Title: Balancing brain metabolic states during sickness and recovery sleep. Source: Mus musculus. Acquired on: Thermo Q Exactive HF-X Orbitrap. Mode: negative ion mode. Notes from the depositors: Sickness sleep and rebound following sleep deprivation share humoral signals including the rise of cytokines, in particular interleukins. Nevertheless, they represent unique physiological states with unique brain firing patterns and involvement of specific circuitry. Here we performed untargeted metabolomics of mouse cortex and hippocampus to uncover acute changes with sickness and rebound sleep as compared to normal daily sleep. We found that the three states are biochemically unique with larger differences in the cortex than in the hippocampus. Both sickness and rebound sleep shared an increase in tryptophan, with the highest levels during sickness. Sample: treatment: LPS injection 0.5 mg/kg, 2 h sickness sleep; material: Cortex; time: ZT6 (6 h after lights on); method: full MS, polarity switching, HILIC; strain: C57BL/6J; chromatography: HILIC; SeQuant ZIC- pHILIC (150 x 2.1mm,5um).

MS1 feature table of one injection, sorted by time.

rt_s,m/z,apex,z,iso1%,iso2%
603,156.946,3.1e6,-,-,-
603,316.869,1.2e6,-,-,-
603,398.886,1.2e6,-,-,-
603,125.024,1.1e6,-,-,-
603,420.021,7.9e5,-,-,-
603,99.009,5.7e5,-,-,-
603,202.932,4.2e5,-,-,-
604,101.061,3.8e6,-,-,-
604,135.030,2.6e6,-,-,-
604,194.968,1.0e6,-,-,-
604,194.924,7.8e5,-,-,-
604,141.019,6.0e5,-,-,-
604,298.858,4.6e5,-,-,-
606,512.823,4.3e6,1,5,6
606,115.004,3.3e6,-,-,-
606,89.024,1.7e6,-,-,-
606,96.972,1.5e6,-,-,-
606,610.800,9.8e5,-,-,-
606,78.964,4.9e5,-,-,-
606,496.863,3.3e5,-,-,-
607,156.946,3.9e6,-,-,-
607,259.022,3.7e6,-,-,-
607,138.019,3.4e6,-,-,-
607,133.025,8.4e5,-,-,-
607,179.052,5.2e5,-,-,-
607,135.945,5.1e5,-,-,-
607,179.052,4.6e5,-,-,-
607,285.019,4.1e5,-,-,-
608,129.092,2.5e6,-,-,-
608,334.879,2.4e6,-,-,-
608,272.933,1.7e6,-,-,-
608,412.882,7.5e5,-,-,-
608,370.910,6.6e5,-,-,-
608,394.856,6.6e5,-,-,-
608,86.975,4.9e5,-,-,-
608,266.968,4.6e5,-,-,-
608,198.918,3.3e5,-,-,-
609,216.928,1.8e6,-,-,-
609,314.905,1.2e6,-,-,-
609,133.021,5.4e5,-,-,-
609,321.063,3.6e5,-,-,-
609,231.098,3.4e5,-,-,-
609,436.828,3.3e5,-,-,-
610,121.029,4.1e6,-,-,-
610,133.002,3.8e6,1,5,-
610,238.977,1.9e6,-,-,-
610,356.999,1.8e6,-,-,-
610,133.006,8.8e5,-,-,-
610,237.980,4.1e5,-,-,-
611,275.022,4.4e6,1,9,-
611,230.991,2.4e6,1,5,-
611,171.139,1.6e6,-,-,-
611,261.038,3.5e5,-,-,-
612,89.024,4.4e6,1,4,-
612,274.025,1.2e6,-,-,-
612,71.014,1.0e6,-,-,-
612,72.993,5.7e5,-,-,-
612,290.981,4.7e5,-,-,-
612,252.973,3.3e5,-,-,-
613,93.034,3.8e6,-,-,-
613,560.140,1.6e6,1,18,-
613,231.135,1.0e6,1,10,-
613,308.992,5.3e5,-,-,-
613,279.566,4.2e5,-,-,-
613,133.462,3.8e5,-,-,-
613,132.568,3.7e5,-,-,-
615,133.026,2.1e6,-,-,-
615,133.009,8.8e5,-,-,-
615,133.005,7.5e5,-,-,-
615,133.020,5.1e5,-,-,-
616,157.123,4.6e6,-,-,-
616,133.018,9.3e5,1,16,-
617,266.088,4.0e5,-,-,-
618,221.060,1.6e6,1,9,6
618,116.928,9.3e5,-,-,-
618,133.002,9.2e5,-,-,-
618,189.052,7.9e5,-,-,-
618,76.970,4.3e5,-,-,-
619,168.991,1.1e6,-,-,-
619,308.057,6.9e5,1,10,-
620,138.020,3.5e6,-,-,-
620,289.033,2.4e6,1,8,-
621,196.895,3.6e6,-,-,-
621,207.015,1.1e6,1,7,-
621,236.903,9.0e5,-,-,-
621,535.037,4.7e5,1,16,-
621,294.915,3.3e5,-,-,-
622,254.913,2.3e6,-,-,-
622,174.947,1.5e6,-,-,-
622,205.035,1.1e6,1,9,-
622,314.880,4.5e5,-,-,-
624,143.108,3.2e6,-,-,-
624,129.092,2.4e6,-,-,-
624,319.043,2.4e6,1,9,-
624,73.029,1.8e6,-,-,-
624,194.906,9.1e5,-,-,-
624,265.148,3.7e5,-,-,-
625,314.890,8.6e5,-,-,-
626,282.020,1.3e6,2,19,-
627,80.975,8.5e5,-,-,-
628,289.115,5.4e5,1,13,-
629,112.052,1.5e6,-,-,-
629,241.012,7.7e5,-,-,-
630,138.020,3.4e6,-,-,-
630,527.958,8.6e5,1,21,10
632,180.522,2.2e6,-,-,-
632,426.022,1.1e6,1,14,-
632,263.475,6.8e5,-,-,-
633,121.029,4.1e6,-,-,-
633,429.088,2.5e6,1,10,9
633,363.048,5.3e5,-,-,-
633,425.081,5.0e5,1,13,-
633,527.970,4.0e5,-,-,-
634,93.035,3.9e6,-,-,-
634,460.028,1.2e6,1,11,-
634,134.047,1.1e6,-,-,-
634,725.110,9.4e5,1,22,-
634,384.033,4.8e5,1,10,-
635,84.009,1.6e6,-,-,-
635,538.015,1.2e6,1,11,-
635,89.024,1.1e6,-,-,-
635,536.069,5.8e5,1,16,-
635,170.997,4.1e5,-,-,-
635,482.010,4.1e5,1,12,-
636,101.061,4.2e6,-,-,-
636,274.872,6.4e5,-,-,-
637,194.946,2.1e6,-,-,-
638,241.059,1.4e6,1,6,-
638,622.081,4.0e5,1,26,-
639,116.928,2.3e6,-,-,-
639,165.040,2.0e6,-,-,-
639,96.960,5.2e5,-,-,-
641,194.906,2.0e6,-,-,-
641,275.088,1.5e6,1,11,-
642,356.999,2.9e6,1,6,-
642,519.052,2.8e6,1,17,4
642,358.948,1.2e6,1,10,-
642,416.966,7.4e5,-,-,-
642,337.000,7.1e5,-,-,-
642,378.981,4.7e5,-,-,-
643,121.029,4.1e6,-,-,-
643,313.004,5.3e5,-,-,-
644,87.045,3.0e6,-,-,-
644,209.030,2.1e6,1,7,-
644,563.113,1.8e6,1,16,-
644,202.988,4.4e5,-,-,-
645,115.076,4.5e6,-,-,-
645,434.986,3.5e6,1,8,3
645,165.040,2.8e6,1,4,-
645,401.060,2.7e6,1,10,-
645,86.975,2.1e6,-,-,-
645,234.923,1.6e6,-,-,-
645,401.051,5.3e5,-,-,-
645,403.008,4.3e5,-,-,-
646,101.061,4.0e6,-,-,-
646,726.795,2.2e6,-,-,-
646,184.986,1.9e6,-,-,-
646,84.009,1.5e6,-,-,-
646,89.024,1.2e6,-,-,-
646,392.877,1.1e6,-,-,-
646,374.866,7.0e5,-,-,-
646,358.906,7.0e5,-,-,-
646,448.897,5.9e5,-,-,-
646,489.076,4.8e5,-,-,-
647,151.038,4.0e6,2,13,-
647,272.887,4.4e5,-,-,-
650,360.949,4.4e6,-,-,-
650,174.973,4.0e6,-,-,-
650,406.840,8.2e5,-,-,-
651,174.949,4.3e6,-,-,-
651,156.949,3.1e6,-,-,-
651,138.935,2.2e6,-,-,-
651,966.796,2.0e6,-,-,-
651,156.951,1.9e6,-,-,-
651,350.937,1.8e6,-,-,-
651,156.934,1.1e6,-,-,-
651,76.980,9.5e5,-,-,-
651,196.915,9.2e5,-,-,-
651,80.963,7.6e5,-,-,-
651,724.819,6.9e5,-,-,-
651,156.910,6.9e5,-,-,-
651,131.724,6.6e5,-,-,-
651,248.887,4.8e5,-,-,-
652,87.732,3.9e6,-,-,-
652,87.476,3.7e6,-,-,-
652,185.941,3.5e6,-,-,-
652,171.139,2.1e6,-,-,-
652,205.938,2.0e6,-,-,-
652,175.632,1.5e6,-,-,-
652,249.885,7.4e5,-,-,-
652,94.998,7.3e5,-,-,-
652,238.927,5.0e5,-,-,-
652,156.375,4.6e5,-,-,-
653,548.854,3.2e6,-,-,-
653,550.842,1.4e6,-,-,-
653,215.937,1.0e6,-,-,-
653,131.722,8.9e5,-,-,-
653,107.465,8.3e5,-,-,-
653,205.913,7.2e5,-,-,-
653,122.033,4.8e5,-,-,-
654,186.936,4.3e6,-,-,-
654,173.949,3.6e6,3,42,-
654,790.832,3.1e6,-,-,-
654,216.934,1.4e6,-,-,-
654,407.838,7.3e5,-,-,-
654,86.980,6.3e5,-,-,-
654,879.315,5.0e5,-,-,-
654,86.989,4.6e5,-,-,-
655,95.980,4.2e6,-,-,-
655,350.910,3.6e6,-,-,-
655,350.908,3.5e6,-,-,-
655,86.968,2.7e6,-,-,-
655,174.998,2.2e6,-,-,-
655,86.973,2.0e6,-,-,-
655,156.935,8.6e5,-,-,-
655,350.883,6.6e5,-,-,-
655,107.963,5.7e5,-,-,-
655,526.983,3.7e5,-,-,-
655,157.520,3.4e5,-,-,-
656,878.814,4.0e6,-,-,-
656,156.942,3.8e6,-,-,-
656,174.944,3.3e6,-,-,-
656,350.950,4.7e5,-,-,-
657,76.980,7.5e5,-,-,-
657,86.971,7.1e5,-,-,-
658,174.965,2.8e6,-,-,-
658,156.931,2.8e6,-,-,-
658,174.915,1.6e6,-,-,-
658,156.955,7.5e5,-,-,-
658,889.799,5.6e5,-,-,-
658,306.077,3.5e5,-,-,-
660,88.040,5.7e5,-,-,-
660,98.025,4.6e5,-,-,-
660,143.071,4.6e5,-,-,-
662,87.045,3.3e6,-,-,-
662,88.988,8.8e5,-,-,-
663,96.960,2.3e6,-,-,-
663,216.925,6.1e5,-,-,-
663,350.899,5.3e5,-,-,-
664,129.019,1.2e6,-,-,-
664,132.030,6.4e5,-,-,-
664,350.870,5.3e5,-,-,-
666,173.009,2.5e6,-,-,-
667,115.076,4.6e6,-,-,-
667,342.939,6.7e5,-,-,-
667,264.160,3.9e5,-,-,-
667,314.935,3.5e5,-,-,-
668,138.971,4.4e6,-,-,-
668,138.020,3.9e6,-,-,-
668,116.928,3.8e5,-,-,-
670,101.061,4.0e6,-,-,-
670,194.927,3.7e6,-,-,-
670,234.936,7.5e5,-,-,-
670,76.979,3.4e5,-,-,-
671,134.047,1.2e6,-,-,-
671,98.956,6.3e5,-,-,-
671,350.971,5.5e5,-,-,-
671,171.103,3.9e5,-,-,-
672,448.888,2.0e6,-,-,-
672,156.943,1.4e6,-,-,-
672,68.232,4.2e5,-,-,-
672,879.315,3.5e5,2,135,-
673,194.927,4.5e6,-,-,-
673,482.961,6.2e5,-,-,-
673,76.970,4.4e5,-,-,-
673,137.005,3.8e5,-,-,-
673,196.923,3.7e5,-,-,-
674,93.034,4.1e6,-,-,-
675,115.076,4.4e6,-,-,-
675,101.061,4.2e6,-,-,-
675,96.970,3.6e6,-,-,-
675,138.020,3.6e6,-,-,-
675,275.017,1.2e6,-,-,-
675,101.024,7.4e5,-,-,-
675,272.888,5.7e5,-,-,-
675,254.914,3.4e5,-,-,-
675,200.953,3.3e5,-,-,-
676,143.108,3.4e6,-,-,-
676,129.092,2.8e6,-,-,-
676,191.019,1.9e6,-,-,-
676,275.882,9.4e5,1,15,-
676,450.981,6.4e5,-,-,-
677,156.950,1.2e6,-,-,-
679,121.029,4.1e6,-,-,-
679,442.017,1.2e6,-,-,-
679,234.936,6.8e5,-,-,-
679,116.964,4.0e5,-,-,-
680,156.030,4.4e5,-,-,-
682,115.076,4.6e6,-,-,-
682,174.952,4.5e6,-,-,-
682,350.910,7.7e5,-,-,-
682,889.801,3.8e5,-,-,-
683,111.009,4.4e6,-,-,-
683,93.034,4.3e6,-,-,-
683,101.061,4.2e6,-,-,-
684,191.040,6.0e5,-,-,-
684,191.014,6.0e5,-,-,-
685,93.001,9.5e5,-,-,-
685,173.009,4.5e5,-,-,-
686,366.983,1.8e6,1,12,-
686,85.029,7.3e5,-,-,-
686,147.030,4.5e5,-,-,-
686,604.070,3.9e5,-,-,-
686,103.999,3.6e5,-,-,-
687,143.108,3.6e6,-,-,-
689,219.175,4.0e6,-,-,-
689,174.952,3.7e6,-,-,-
692,217.893,4.6e5,-,-,-
692,528.864,4.2e5,-,-,-
692,890.788,3.6e5,-,-,-
692,612.758,3.3e5,-,-,-
693,214.937,3.3e6,-,-,-
693,73.029,2.1e6,-,-,-
693,305.875,6.8e5,2,19,-
693,448.897,3.4e5,-,-,-
693,690.917,3.3e5,-,-,-
694,93.034,4.2e6,-,-,-
694,129.092,2.4e6,-,-,-
694,168.991,2.1e6,-,-,-
694,514.953,1.1e6,-,-,-
695,143.108,3.5e6,-,-,-
695,205.035,3.2e6,1,8,-
695,156.930,8.1e5,-,-,-
696,314.899,3.6e6,-,-,-
696,254.923,4.6e5,-,-,-
698,93.034,3.6e6,-,-,-
698,138.019,3.6e6,-,-,-
698,96.969,3.1e6,-,-,-
698,174.938,2.7e6,-,-,-
698,352.900,8.1e5,-,-,-
700,156.962,8.0e5,-,-,-
701,199.170,1.1e6,-,-,-
701,156.951,3.8e5,-,-,-
703,230.530,2.4e6,2,14,-
703,462.067,1.3e6,1,15,-
703,638.031,3.4e5,-,-,-
704,138.020,3.5e6,-,-,-
706,156.931,7.4e5,-,-,-
708,87.045,3.5e6,-,-,-
708,143.108,3.4e6,-,-,-
709,176.961,4.7e6,-,-,-
709,176.936,2.2e6,-,-,-
709,296.882,6.4e5,1,16,-
709,147.937,3.6e5,-,-,-
710,256.902,4.2e6,-,-,-
710,174.939,2.2e6,-,-,-
710,165.041,4.5e5,-,-,-
710,454.836,3.4e5,-,-,-
711,138.020,3.4e6,-,-,-
711,129.092,2.7e6,-,-,-
711,174.936,8.9e5,-,-,-
712,101.061,4.2e6,-,-,-
712,174.975,2.6e6,-,-,-
712,156.962,7.5e5,-,-,-
712,350.908,6.8e5,-,-,-
712,350.974,4.4e5,-,-,-
713,219.175,3.7e6,-,-,-
713,432.866,1.1e6,-,-,-
713,174.999,4.2e5,-,-,-
714,320.978,4.3e5,-,-,-
715,354.879,5.6e5,-,-,-
715,159.985,4.0e5,-,-,-
717,174.953,2.5e6,-,-,-
717,156.930,6.7e5,-,-,-
717,350.866,3.8e5,-,-,-
717,174.915,3.6e5,-,-,-
717,521.983,3.3e5,-,-,-
719,129.019,1.1e6,-,-,-
720,121.029,4.1e6,-,-,-
720,338.988,3.7e6,1,8,-
720,96.969,2.9e6,-,-,-
720,168.991,2.3e6,-,-,-
720,174.939,1.8e6,-,-,-
720,514.953,1.1e6,-,-,-
720,173.009,4.0e5,-,-,-
721,332.910,1.3e6,-,-,-
721,202.943,3.9e5,-,-,-
722,143.108,3.4e6,-,-,-
722,174.975,2.1e6,-,-,-
722,156.962,6.3e5,-,-,-
723,214.937,2.8e6,-,-,-
723,237.007,4.9e5,-,-,-
723,334.889,4.6e5,-,-,-
723,177.926,3.5e5,-,-,-
723,350.974,3.4e5,-,-,-
724,121.029,4.3e6,-,-,-
724,156.950,5.7e5,-,-,-
727,101.061,4.2e6,-,-,-
727,234.936,6.2e5,-,-,-
728,143.108,3.3e6,-,-,-
728,129.092,2.5e6,-,-,-
728,174.937,1.8e6,-,-,-
729,156.930,5.6e5,-,-,-
730,166.994,1.6e6,-,-,-
731,93.034,4.5e6,-,-,-
731,138.020,3.6e6,-,-,-
731,236.912,1.1e6,-,-,-
732,96.969,2.7e6,-,-,-
733,166.994,1.3e6,-,-,-
736,143.108,3.4e6,-,-,-
